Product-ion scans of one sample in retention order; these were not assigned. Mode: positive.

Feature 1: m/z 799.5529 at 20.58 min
799.5525 <999> 797.5375 <36> 226.9509 <32>

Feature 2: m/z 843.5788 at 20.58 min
843.5781 <999> 841.5623 <324> 226.9516 <49>

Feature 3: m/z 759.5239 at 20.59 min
759.5209 <999> 758.0185 <38> 757.5220 <70> 226.9528 <46>

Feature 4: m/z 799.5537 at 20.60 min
799.5524 <999> 797.5348 <186> 226.9521 <60>

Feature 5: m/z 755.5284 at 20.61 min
755.5264 <999> 753.4651 <50> 226.9513 <57>

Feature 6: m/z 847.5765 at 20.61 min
847.5740 <999> 845.5833 <48>

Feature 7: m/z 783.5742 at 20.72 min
781.5016 <16> 415.2719 <14> 414.2697 <122> 413.2665 <460> 395.3040 <32> 394.3011 <242> 393.2979 <999> 301.1402 <21>

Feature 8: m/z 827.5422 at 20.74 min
438.2692 <113> 437.2665 <368> 415.2703 <39> 414.2696 <243> 413.2667 <999> 301.1403 <20> 226.9530 <20>

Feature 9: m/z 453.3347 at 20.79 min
453.3333 <767> 451.3398 <57> 415.2734 <25> 414.2694 <211> 413.2661 <999> 302.1439 <28> 301.1410 <148>

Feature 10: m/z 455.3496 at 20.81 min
455.3499 <999> 453.3344 <280> 452.8049 <18> 414.2709 <47> 413.2670 <146> 301.1417 <25>

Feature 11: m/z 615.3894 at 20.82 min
615.3902 <999> 613.4254 <20> 613.3873 <11> 612.8849 <7> 309.2794 <9> 199.1333 <12>

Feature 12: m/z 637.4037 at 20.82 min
637.4037 <999> 635.4014 <19> 606.9052 <14> 606.4038 <11> 309.2792 <15> 226.9523 <20>

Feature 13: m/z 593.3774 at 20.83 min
593.3770 <999> 309.2796 <11> 199.1345 <17>

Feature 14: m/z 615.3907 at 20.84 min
615.3896 <999> 613.4276 <14> 310.2814 <6> 309.2799 <18> 199.1340 <15>

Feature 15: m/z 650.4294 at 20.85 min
650.4276 <999> 648.9136 <19> 648.4116 <22> 647.9049 <23> 616.3912 <15> 615.8915 <32> 615.3892 <50> 309.2793 <13> 199.1332 <8>

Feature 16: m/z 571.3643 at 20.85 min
571.3631 <999> 569.4031 <14> 309.2787 <10> 199.1332 <12>

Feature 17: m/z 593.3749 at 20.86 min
593.3758 <999> 309.2785 <14> 199.1333 <16>

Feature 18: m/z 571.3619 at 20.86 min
571.3627 <999> 569.4021 <14> 540.3545 <5> 309.2786 <9> 199.1330 <19>

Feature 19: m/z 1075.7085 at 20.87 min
1075.7108 <999> 1073.7031 <32> 904.6067 <14> 903.6001 <25> 866.4755 <5> 865.4763 <7> 795.4621 <6> 794.4581 <13> 793.4539 <36> 621.3457 <7>

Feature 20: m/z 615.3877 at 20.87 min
615.3885 <999> 613.4279 <24> 613.3862 <8> 584.8840 <9> 584.3876 <21> 549.8522 <9> 549.3486 <11> 309.2777 <12> 199.1326 <12> 89.0598 <7>

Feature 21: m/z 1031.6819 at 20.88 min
1031.6830 <999> 1029.6697 <37> 859.5743 <11> 821.4426 <6> 750.4280 <7> 749.4280 <17>

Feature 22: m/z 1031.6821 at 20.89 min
1031.6836 <999> 1029.6709 <30> 860.5771 <6> 859.5739 <12> 821.4461 <6> 750.4288 <7> 749.4272 <16>

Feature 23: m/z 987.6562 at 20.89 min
987.6564 <999> 985.6423 <24> 815.5444 <6> 705.4031 <9> 90.9765 <5>

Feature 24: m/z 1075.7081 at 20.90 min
1075.7091 <999> 1073.7061 <62> 904.6030 <10> 903.5986 <19> 866.4785 <6> 865.4733 <7> 794.4570 <17> 793.4525 <28> 621.3440 <6> 90.9760 <6>

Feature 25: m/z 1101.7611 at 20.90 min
1101.7607 <999> 1099.7112 <36> 1032.6862 <48> 1031.6814 <64> 1001.6730 <26> 944.6338 <27> 943.6317 <43> 843.5397 <28> 819.5065 <28> 771.5205 <44>

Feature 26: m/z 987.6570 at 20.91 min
987.6581 <999> 985.6442 <19> 815.5500 <5> 705.4016 <10> 226.9519 <6>

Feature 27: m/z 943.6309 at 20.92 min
943.6318 <999> 941.6182 <24> 661.3774 <8>

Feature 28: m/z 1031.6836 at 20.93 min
1031.6851 <999> 1029.6891 <71> 860.5771 <10> 859.5746 <12> 749.4295 <18> 226.9520 <10>

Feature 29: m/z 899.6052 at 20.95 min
899.6049 <999> 897.5907 <25> 617.3502 <6> 226.9527 <8> 90.9767 <5>

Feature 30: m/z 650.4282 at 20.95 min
650.4273 <999> 648.9139 <14> 648.4099 <15> 616.4234 <7> 615.4206 <7> 584.8860 <8> 584.3857 <18> 309.2798 <14> 226.9508 <8>

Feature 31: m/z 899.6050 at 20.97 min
899.6050 <999> 897.6254 <13> 897.5911 <14> 617.3500 <9> 226.9511 <6> 90.9767 <8>

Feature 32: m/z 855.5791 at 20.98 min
855.5775 <999> 853.5627 <21> 226.9521 <14> 158.9638 <7> 90.9765 <9>

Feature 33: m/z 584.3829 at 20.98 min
584.3829 <999> 582.8679 <22> 582.3626 <23> 309.2795 <13> 226.9507 <14>

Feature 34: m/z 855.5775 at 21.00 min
855.5782 <999> 853.6002 <9> 853.5643 <19> 653.3979 <7> 652.4001 <7> 651.3969 <13> 615.4234 <10> 226.9512 <30> 158.9642 <15> 90.9766 <30>

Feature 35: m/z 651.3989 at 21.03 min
651.3983 <999> 649.4193 <361> 648.9071 <20> 617.4269 <19> 616.4246 <111> 615.4218 <331> 311.2953 <26>

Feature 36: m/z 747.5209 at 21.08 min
747.5211 <999> 745.5045 <20> 463.2512 <5>

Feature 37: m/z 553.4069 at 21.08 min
553.4070 <999> 551.3712 <14>

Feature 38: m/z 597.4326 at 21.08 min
597.4326 <999> 595.8837 <16> 595.3795 <17> 562.3696 <7> 226.9529 <7>

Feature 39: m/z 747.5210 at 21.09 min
747.5209 <999> 745.5046 <11> 463.2507 <6>

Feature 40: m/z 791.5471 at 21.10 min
791.5472 <999> 789.5310 <27> 507.2764 <7>

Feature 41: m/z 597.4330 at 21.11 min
597.4321 <999> 595.8787 <16> 595.3799 <20>

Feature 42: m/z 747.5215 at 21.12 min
747.5217 <999> 745.5013 <8> 463.2510 <6>

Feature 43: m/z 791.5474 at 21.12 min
791.5472 <999> 789.5306 <10> 507.2756 <7>

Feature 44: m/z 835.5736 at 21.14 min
835.5733 <999> 833.5572 <22> 551.3033 <10> 226.9514 <7> 90.9766 <5>

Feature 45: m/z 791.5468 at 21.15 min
791.5473 <999> 789.5247 <9> 507.2761 <7>

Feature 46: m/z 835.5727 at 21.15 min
835.5731 <999> 833.5564 <13> 551.3020 <11> 226.9505 <5>

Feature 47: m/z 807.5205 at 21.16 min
807.5212 <999> 805.5098 <16> 265.9625 <15> 226.9514 <19> 90.9763 <13>

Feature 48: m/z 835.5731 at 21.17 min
835.5740 <999> 833.5507 <10> 551.3024 <9>

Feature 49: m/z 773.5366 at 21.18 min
773.5358 <999> 463.2491 <5> 226.9513 <9> 90.9765 <5>

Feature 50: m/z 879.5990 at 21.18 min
879.5988 <999> 877.5831 <12> 595.3276 <12>

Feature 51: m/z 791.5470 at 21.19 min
791.5475 <999> 789.5126 <96> 507.2767 <8>

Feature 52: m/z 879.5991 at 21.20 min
879.5986 <999> 877.5740 <12> 595.3282 <11>

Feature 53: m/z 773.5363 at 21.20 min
773.5366 <999> 463.2505 <7> 226.9512 <7> 90.9768 <5>

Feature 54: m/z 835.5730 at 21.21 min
835.5737 <999> 833.5397 <55> 551.3028 <11> 226.9511 <6>

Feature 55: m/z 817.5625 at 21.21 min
817.5625 <999> 579.2959 <5> 507.2757 <9>

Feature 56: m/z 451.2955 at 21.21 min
451.2943 <999> 311.2940 <16>

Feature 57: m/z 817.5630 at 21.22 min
817.5628 <999> 507.2759 <9>

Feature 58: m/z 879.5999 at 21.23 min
879.6006 <999> 877.5678 <42> 595.3298 <12>

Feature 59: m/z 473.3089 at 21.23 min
473.3079 <999> 472.7998 <7> 472.3004 <15>

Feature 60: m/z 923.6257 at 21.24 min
923.6255 <999> 921.5988 <21> 640.3582 <5> 639.3550 <15>

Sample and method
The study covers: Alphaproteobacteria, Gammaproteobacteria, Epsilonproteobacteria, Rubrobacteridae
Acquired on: maXis
Run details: material: bacterial cells; extract: acetone extract of biomass; method: C18 reversed phase, positive ESI, maXis QToF
Data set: A metabolomics toolbox to assess and compare the metabolic potential of unexplored recalcitrant bacteria
Tags: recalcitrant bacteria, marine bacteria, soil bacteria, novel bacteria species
